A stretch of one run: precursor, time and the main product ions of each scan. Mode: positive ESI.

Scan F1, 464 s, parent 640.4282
117.0916 2
121.0910 2
133.0819 2
173.1189 2
175.1343 3
228.1433 2
233.1682 2
243.1559 3
251.8670 2
254.8995 3
279.0954 2
296.8611 2
301.2036 2
325.1964 5
326.1988 2
337.1031 3
338.0996 3
345.1897 2
373.1119 2
456.9436 2
499.2429 2
526.8512 3
545.3853 2
585.0486 2
594.0836 2
605.4011 2
619.4568 2
630.4404 2
632.5301 2
634.5174 2
637.3923 3
637.4318 4
637.8983 2
637.9466 3
638.4230 3
640.4271 100

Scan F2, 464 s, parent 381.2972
111.0390 8
163.0742 7
164.9289 6
193.0448 7
219.1751 6
227.0287 8
244.0987 8
261.1134 10
305.2580 7
363.2954 5
381.3009 100

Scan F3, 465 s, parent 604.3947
101.0629 7
124.9385 4
125.0905 4
127.1516 4
142.9461 4
158.1241 5
201.9552 7
219.0624 4
245.8997 4
254.8996 5
261.1102 6
269.1331 4
275.1157 7
289.1046 4
298.1610 4
365.1362 10
366.1285 6
367.0670 4
387.2348 4
392.9514 6
468.8307 4
472.8877 4
485.2735 4
541.9949 5
563.3646 4
585.3373 6
585.4036 5
586.5231 4
589.4531 4
601.3413 5
601.3870 8
601.5323 4
601.8593 6
602.2959 5
602.4467 4
604.3987 100

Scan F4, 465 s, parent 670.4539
101.0715 4
117.0919 5
121.1043 6
142.9460 4
148.0084 3
157.1205 3
175.1328 3
186.0837 3
209.1165 3
212.1319 2
226.9514 3
249.9060 2
253.1179 2
258.8817 4
275.0498 3
302.1819 3
337.2317 4
353.1696 3
355.8629 3
365.1291 3
369.1615 3
379.9091 2
395.2370 3
462.3344 2
601.4171 2
613.8870 3
640.4444 4
666.4427 3
667.4131 5
667.4889 5
667.9571 9
668.4566 5
668.4930 7
670.4570 100

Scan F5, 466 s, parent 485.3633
90.9788 5
119.0897 4
127.1201 4
135.0731 6
155.1078 4
184.8897 3
225.1104 3
226.9522 9
233.1636 6
312.8585 3
313.6587 3
352.9004 4
419.2355 4
432.3132 5
465.3326 3
470.0251 3
483.3391 7
483.3690 5
485.3593 100

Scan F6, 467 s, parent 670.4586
81.0277 1
117.0896 4
164.9208 1
175.1288 2
176.1310 1
215.1456 1
226.9556 2
244.1699 1
273.1763 2
303.1587 1
324.3019 1
328.9211 1
366.1414 2
369.7458 1
430.9344 1
445.2672 1
467.9180 1
505.3482 1
518.4799 1
563.4265 1
590.3788 1
591.0722 1
626.0320 1
633.4136 1
659.4961 1
659.9867 1
667.9708 3
668.4791 4
670.4578 100

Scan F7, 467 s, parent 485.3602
82.9488 5
142.9432 3
151.0748 4
158.9637 4
181.0911 4
184.8870 6
185.8885 3
186.8887 3
186.9080 5
216.9253 4
218.9166 5
226.9472 4
255.2318 4
256.0148 3
263.2038 6
327.3964 5
352.9054 4
405.3388 4
447.0767 4
461.4952 8
471.2191 4
483.2414 6
483.3649 7
483.4300 4
485.3643 100

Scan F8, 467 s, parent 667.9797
117.0942 90
175.1263 58
186.1207 32
189.0546 30
215.1451 72
226.9502 28
233.1793 34
244.8202 28
249.0404 34
251.1799 37
291.2097 31
337.0735 35
365.1322 28
389.2439 36
497.3448 40
505.3406 33
506.3670 29
563.3896 74
636.2635 25
659.4666 100
664.4412 37
665.4985 77
667.9801 53

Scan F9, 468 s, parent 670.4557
81.0299 1
90.9767 1
117.0901 3
175.1318 1
184.8865 1
186.1221 3
195.1289 1
198.1274 1
215.1078 1
226.9434 1
233.1797 2
273.1889 2
274.1715 1
313.1954 1
535.2322 1
612.9047 1
641.9282 1
659.9747 2
661.7659 1
663.0249 1
667.4589 1
667.9993 1
668.4860 4
670.4573 100

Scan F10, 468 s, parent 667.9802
115.0788 27
117.0888 100
157.1055 59
175.1358 42
186.1223 53
221.0997 29
226.9514 31
233.1738 45
244.1651 32
271.0927 26
273.1853 26
291.2312 26
292.2243 24
302.2144 28
360.2425 33
373.2320 25
387.2334 29
482.9112 27
505.3263 47
603.4153 38
659.9580 27
665.3694 25
665.4518 29
666.3913 31
666.4581 26
667.9801 99

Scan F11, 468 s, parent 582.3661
81.0315 2
87.0433 10
140.0678 3
145.0848 3
200.1238 7
239.1178 3
244.9749 3
254.9807 4
291.2121 3
299.1439 3
311.3005 3
371.2469 3
385.2061 4
429.3123 3
468.2189 3
477.3363 3
515.3351 2
538.7767 3
546.3926 5
559.3661 9
560.3754 4
579.3447 3
579.4005 3
579.5049 3
580.3727 5
580.4199 3
580.7104 4
582.3677 100

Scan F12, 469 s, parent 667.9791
81.0319 26
98.9546 22
101.0965 28
117.0906 100
128.9545 36
157.1056 36
175.1329 55
186.1226 85
215.1376 29
226.9547 26
244.1632 27
273.1823 35
302.2117 28
331.2206 26
352.1163 19
360.2517 28
623.2423 19
659.9650 29
660.4726 22
665.3902 29
665.4218 27
665.4778 24
667.9815 61

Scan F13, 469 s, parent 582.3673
80.9426 2
87.0438 5
149.0638 3
170.1144 2
172.0353 3
215.1385 3
241.1014 2
256.0155 2
258.1594 3
267.1679 3
269.0240 2
275.0888 2
329.1767 3
339.8808 2
362.9353 2
410.1547 3
421.2981 3
447.9172 3
452.3299 3
457.2093 2
487.3417 2
531.3189 2
531.4659 2
559.8776 6
579.3580 4
579.6505 3
579.8760 4
582.3732 100

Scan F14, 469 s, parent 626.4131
87.0464 4
122.0573 4
185.1171 6
216.9237 6
226.9545 3
232.1021 4
244.1682 3
277.9329 3
283.2692 3
310.8384 4
312.8774 4
340.3586 5
352.8040 7
367.1321 3
369.2306 3
372.2179 4
419.8752 4
445.1630 4
447.3459 3
476.8249 4
485.2777 6
485.3552 4
501.3885 3
560.9789 6
574.2185 5
605.4673 4
610.5518 3
621.4110 4
623.4008 3
623.8728 4
623.9830 3
624.3649 7
624.4376 8
624.4847 4
626.4128 100

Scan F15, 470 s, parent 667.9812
117.0897 100
175.1295 47
186.1245 28
187.0958 17
215.1493 35
226.9537 22
233.1771 35
244.1696 28
255.1611 14
273.1864 50
293.2184 18
302.2039 26
313.1972 18
329.1903 16
331.2092 19
418.7924 15
447.3021 22
482.2004 15
505.3369 23
543.3517 17
597.4160 14
636.8503 14
659.4604 30
659.9653 19
660.4786 14
664.9825 14
665.4588 17
667.9839 98

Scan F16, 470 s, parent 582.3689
81.0299 5
87.0459 12
117.0812 3
146.0854 3
157.1243 2
168.0716 3
178.0200 3
186.9212 4
193.1278 4
200.1191 6
200.9467 2
203.1210 2
204.9237 3
206.9668 2
217.1821 2
227.9462 2
262.1655 3
279.1746 3
287.1844 2
315.2375 2
315.2928 3
337.1734 2
344.8255 3
417.2392 2
445.0018 3
545.3163 2
545.3486 4
559.3751 6
559.8651 5
560.3665 3
565.4415 3
579.3450 3
579.3833 3
579.8752 9
580.3954 4
582.3694 100

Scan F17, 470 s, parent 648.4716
87.0369 4
117.0905 9
137.1052 13
158.9607 6
164.9337 5
175.1362 9
176.1372 6
195.1471 6
232.1586 4
233.1743 16
309.2253 6
337.0637 6
337.1038 100
338.1128 8
645.4326 5
645.4875 9

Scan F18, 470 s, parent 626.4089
79.0644 8
87.0448 3
99.1202 3
115.0756 3
145.0952 3
195.1461 5
199.0988 3
200.1181 3
203.1283 5
215.1463 5
227.1208 3
242.2895 3
247.0231 3
257.1621 4
262.8686 4
272.1666 4
337.1091 5
340.3576 3
352.8885 3
358.2062 3
389.1931 4
389.2743 3
422.9256 3
448.3124 3
505.3448 3
590.3886 5
603.4278 10
603.6171 5
605.4103 4
609.4139 3
623.1723 4
623.3726 4
623.4523 3
623.9335 3
624.4152 4
626.4120 100

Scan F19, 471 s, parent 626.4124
87.0394 7
142.9498 4
147.9988 4
155.0922 5
158.9588 7
195.1402 8
203.1259 4
208.1283 5
226.9545 11
231.1663 5
253.0980 4
255.1516 4
256.9597 5
258.1672 4
325.2054 4
337.1031 4
355.3109 4
420.8944 4
424.9694 5
445.2883 5
458.3303 5
559.4749 4
561.3994 4
573.3751 5
592.0089 5
599.9336 5
622.0204 4
623.0312 5
623.3792 5
623.8699 5
623.9166 5
623.9554 7
624.3912 6
624.4626 5
624.6339 9
626.4102 100

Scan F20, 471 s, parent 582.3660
87.0473 9
107.9676 4
116.0789 4
126.9993 3
185.1178 5
185.8892 3
200.0854 5
226.9531 4
258.1477 5
280.8530 3
283.2421 4
299.9975 3
309.9897 4
312.8636 4
385.1399 4
395.3211 3
408.3319 3
416.8404 3
433.1231 4
443.3278 4
446.7976 3
479.7897 4
530.3751 4
536.3638 3
559.2585 4
571.3699 3
579.3421 5
579.3995 4
579.6953 6
579.8676 3
580.4420 4
582.3712 100

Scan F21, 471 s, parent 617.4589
87.0439 15
157.1035 6
158.9645 8
164.9217 7
184.0632 5
197.0986 4
200.9535 6
216.8885 4
217.0877 5
229.1448 7
234.1871 7
239.1464 4
244.1652 5
274.8116 5
286.2550 6
287.1797 10
302.1246 4
305.1447 6
337.1011 7
339.3065 4
341.1811 7
344.9038 7
409.7695 4
420.8912 5
435.3325 4
438.2911 5
447.2842 4
562.9805 4
569.3457 6
571.4385 6
584.4054 5
584.8419 7
614.4597 4
615.0563 4
615.5767 6
617.4583 100

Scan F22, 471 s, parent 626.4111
80.0594 6
87.0395 8
90.9743 5
101.0941 8
117.0923 5
140.0811 5
158.9689 7
165.1406 5
167.1562 6
203.1146 6
226.9509 8
239.2356 5
240.1073 5
261.1097 6
288.8337 5
302.1917 8
316.7100 7
325.2184 6
372.9905 5
420.8816 8
467.3474 5
509.8760 5
516.7549 5
550.2246 5
603.3593 5
603.4255 6
603.9005 8
604.4136 6
615.8966 8
622.9133 6
623.0339 13
623.9261 10
624.4186 8
624.4641 5
624.6495 5
626.4128 100

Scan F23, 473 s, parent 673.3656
669.9509 6
670.4583 100
670.9594 67
671.4618 30
673.3687 4

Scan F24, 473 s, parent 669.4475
100.0862 4
117.0935 18
175.1349 11
184.8926 5
186.1187 7
226.9556 8
233.1742 10
244.1642 15
273.1882 7
291.2114 5
302.2150 5
302.7035 5
331.2316 8
360.2484 9
362.9290 6
365.1435 5
407.2007 8
447.3004 9
505.3440 4
543.2108 4
660.3857 4
666.9655 8
667.0858 7
667.3821 5
667.4548 6
667.5085 7
669.4521 100

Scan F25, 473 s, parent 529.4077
87.0414 3
90.9767 3
135.0040 4
158.9678 7
245.1376 4
253.1288 4
258.9598 3
268.9925 4
337.1019 3
338.3403 3
393.4406 5
397.1679 3
410.3513 4
413.0264 3
413.8689 3
416.0198 3
440.3608 3
463.2417 3
492.9287 3
495.3378 7
512.4331 3
516.5638 3
524.4570 4
525.7539 3
526.2841 3
526.5339 4
527.3875 3
529.4100 100

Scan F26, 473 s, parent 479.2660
128.9536 9
140.9594 6
163.0682 7
171.1151 7
242.8549 6
282.8131 6
291.2100 9
337.1008 9
338.1116 7
412.8589 6
419.1899 6
419.2513 7
451.3133 8
476.3165 7
477.2310 7
477.3607 9
479.2704 100

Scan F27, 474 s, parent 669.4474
81.0296 4
81.0656 2
115.0747 7
116.0777 3
117.0909 4
119.0850 3
158.9628 3
175.1319 6
185.1109 3
186.1198 4
213.1059 4
233.1720 3
329.2036 3
338.1069 3
350.2986 3
359.1469 3
389.2495 3
407.2006 5
505.3394 4
589.8020 3
638.1792 4
666.4515 3
666.7385 5
667.3889 4
667.4407 7
669.4488 100

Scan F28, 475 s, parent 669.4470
117.0920 5
157.1013 4
158.9627 3
180.9476 2
215.1456 3
226.9483 3
243.1589 3
244.1648 6
271.1489 2
293.1870 2
301.6989 2
332.3209 5
365.1399 2
366.1406 2
407.2053 3
409.1031 2
447.8278 2
453.2812 2
491.2040 2
529.3483 2
563.3781 2
571.3083 2
603.4093 2
659.4748 3
659.7828 2
659.9710 2
665.7658 2
666.7491 2
666.9719 6
667.4125 11
667.7493 4
667.7888 2
669.4489 100

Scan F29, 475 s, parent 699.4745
115.0776 11
131.0792 9
138.0925 7
154.0557 6
156.1019 10
158.9642 7
175.1332 13
186.1177 6
197.0971 6
226.8809 6
226.9073 6
226.9570 10
265.1427 7
301.1115 6
313.0520 7
337.1019 17
338.1018 17
349.1830 7
366.1604 10
368.8420 7
420.8199 8
430.9127 9
526.5706 8
622.4677 6
631.3966 6
644.5198 6
647.5129 7
669.9752 7
681.3274 9
688.4912 6
696.2977 7
696.4836 7
696.9725 8
697.0981 6
697.4596 21
699.4801 100

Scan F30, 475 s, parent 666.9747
115.0744 28
117.0912 71
119.1038 50
159.1419 30
169.0128 37
185.1177 28
186.1123 29
215.1433 29
255.1588 33
272.1814 41
273.1878 48
283.2720 36
293.1217 32
302.2075 54
309.2197 33
311.1740 39
325.1783 52
338.1118 28
341.3173 28
360.2428 28
365.1357 45
387.2134 43
388.7319 30
389.2833 28
392.0271 36
445.2777 48
454.2023 36
504.3171 37
563.3689 34
566.5564 29
659.4846 58
661.7101 33
663.3835 35
663.4341 100
664.6877 37
664.9984 49

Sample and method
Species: Homo sapiens
Acquired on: maXis
Material: feces
Project: Danone fermentation study
Accession: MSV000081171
